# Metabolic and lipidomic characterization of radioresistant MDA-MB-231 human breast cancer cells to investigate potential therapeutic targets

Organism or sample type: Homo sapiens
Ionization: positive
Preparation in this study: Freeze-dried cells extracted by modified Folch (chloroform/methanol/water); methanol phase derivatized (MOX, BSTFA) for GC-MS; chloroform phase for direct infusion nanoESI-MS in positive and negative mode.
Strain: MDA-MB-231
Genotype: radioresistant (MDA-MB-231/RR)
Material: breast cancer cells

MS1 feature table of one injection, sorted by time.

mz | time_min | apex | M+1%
686.1 | 0.13 | 2.1e4 | -
642.4 | 0.13 | 2.1e4 | -
616.8 | 0.13 | 1.9e4 | -
1042.7 | 0.13 | 1.9e4 | -
733.6 | 0.14 | 3.5e4 | -
1009.7 | 0.14 | 2.7e4 | -
641.1 | 0.14 | 2.2e4 | -
765.1 | 0.14 | 2.6e4 | -
625.3 | 0.14 | 2.2e4 | -
1018.6 | 0.14 | 2.2e4 | -
1169.4 | 0.14 | 1.8e4 | -
774.7 | 0.14 | 2.8e4 | -
640.3 | 0.14 | 2.2e4 | -
812.0 | 0.14 | 1.9e4 | -
818.0 | 0.14 | 3.1e4 | -
508.7 | 0.14 | 2.8e4 | -
815.3 | 0.14 | 3.3e4 | -
1034.6 | 0.14 | 2.1e4 | -
685.8 | 0.14 | 2.0e4 | -
687.6 | 0.14 | 2.0e4 | -
826.0 | 0.14 | 1.9e4 | -
608.6 | 0.15 | 2.9e4 | -
772.6 | 0.15 | 2.1e4 | 67
831.3 | 0.15 | 2.0e4 | -
769.5 | 0.15 | 1.9e4 | -
585.2 | 0.15 | 3.5e4 | -
734.6 | 0.15 | 3.3e4 | -
782.5 | 0.15 | 2.8e4 | -
721.5 | 0.15 | 2.6e4 | -
612.5 | 0.15 | 2.0e4 | -
638.3 | 0.15 | 2.0e4 | -
823.5 | 0.15 | 2.0e4 | 84
504.6 | 0.15 | 2.1e4 | -
747.7 | 0.15 | 2.0e4 | -
1040.0 | 0.15 | 1.9e4 | -
584.7 | 0.15 | 1.9e4 | -
1073.0 | 0.15 | 1.8e4 | -
578.3 | 0.15 | 3.0e4 | -
780.5 | 0.15 | 2.1e4 | 54
684.1 | 0.15 | 2.0e4 | -
626.4 | 0.15 | 2.0e4 | -
758.1 | 0.15 | 3.5e4 | -
593.1 | 0.15 | 2.9e4 | -
1030.6 | 0.15 | 2.1e4 | -
799.1 | 0.15 | 1.9e4 | -
671.6 | 0.15 | 1.8e4 | 62
835.2 | 0.16 | 2.8e4 | -
644.9 | 0.16 | 2.6e4 | -
766.4 | 0.16 | 2.1e4 | -
704.4 | 0.16 | 2.8e4 | 55
718.4 | 0.16 | 2.5e4 | -
833.1 | 0.16 | 2.3e4 | -
1027.8 | 0.16 | 2.2e4 | -
586.1 | 0.16 | 2.2e4 | -
586.4 | 0.16 | 1.8e4 | -
758.7 | 0.16 | 3.7e4 | -
768.5 | 0.16 | 3.4e4 | -
609.7 | 0.16 | 3.2e4 | -
814.8 | 0.16 | 2.7e4 | -
842.9 | 0.16 | 1.8e4 | -
800.2 | 0.16 | 3.5e4 | -
611.0 | 0.16 | 3.4e4 | -
592.8 | 0.16 | 3.4e4 | -
822.9 | 0.16 | 2.4e4 | -
794.6 | 0.16 | 2.0e4 | -
1034.1 | 0.16 | 1.9e4 | -
797.8 | 0.16 | 1.9e4 | -
1039.5 | 0.16 | 1.8e4 | -
774.6 | 0.17 | 2.7e4 | -
809.6 | 0.17 | 2.5e4 | -
733.8 | 0.17 | 2.2e4 | -
747.9 | 0.17 | 2.0e4 | -
641.1 | 0.17 | 2.0e4 | -
627.6 | 0.17 | 1.8e4 | -
609.5 | 0.17 | 3.0e4 | -
706.4 | 0.17 | 2.5e4 | -
577.8 | 0.17 | 2.3e4 | -
762.9 | 0.17 | 2.1e4 | 73
508.6 | 0.17 | 1.9e4 | -
816.8 | 0.17 | 3.4e4 | -
805.4 | 0.17 | 2.4e4 | 78
596.3 | 0.17 | 1.9e4 | -
612.0 | 0.17 | 2.7e4 | -
826.4 | 0.17 | 1.9e4 | -
578.7 | 0.17 | 3.8e4 | -
831.8 | 0.17 | 2.6e4 | -
986.2 | 0.17 | 2.5e4 | -
812.6 | 0.17 | 2.4e4 | -
719.3 | 0.17 | 1.8e4 | -
782.6 | 0.18 | 2.9e4 | -
576.6 | 0.18 | 2.7e4 | -
810.6 | 0.18 | 2.4e4 | -
747.5 | 0.18 | 2.3e4 | -
1033.6 | 0.18 | 1.9e4 | -
824.6 | 0.18 | 1.8e4 | -
895.2 | 0.18 | 2.6e4 | -
480.6 | 0.18 | 1.9e4 | -
769.4 | 0.18 | 1.8e4 | -
703.5 | 0.18 | 2.6e4 | -
608.2 | 0.18 | 2.6e4 | -
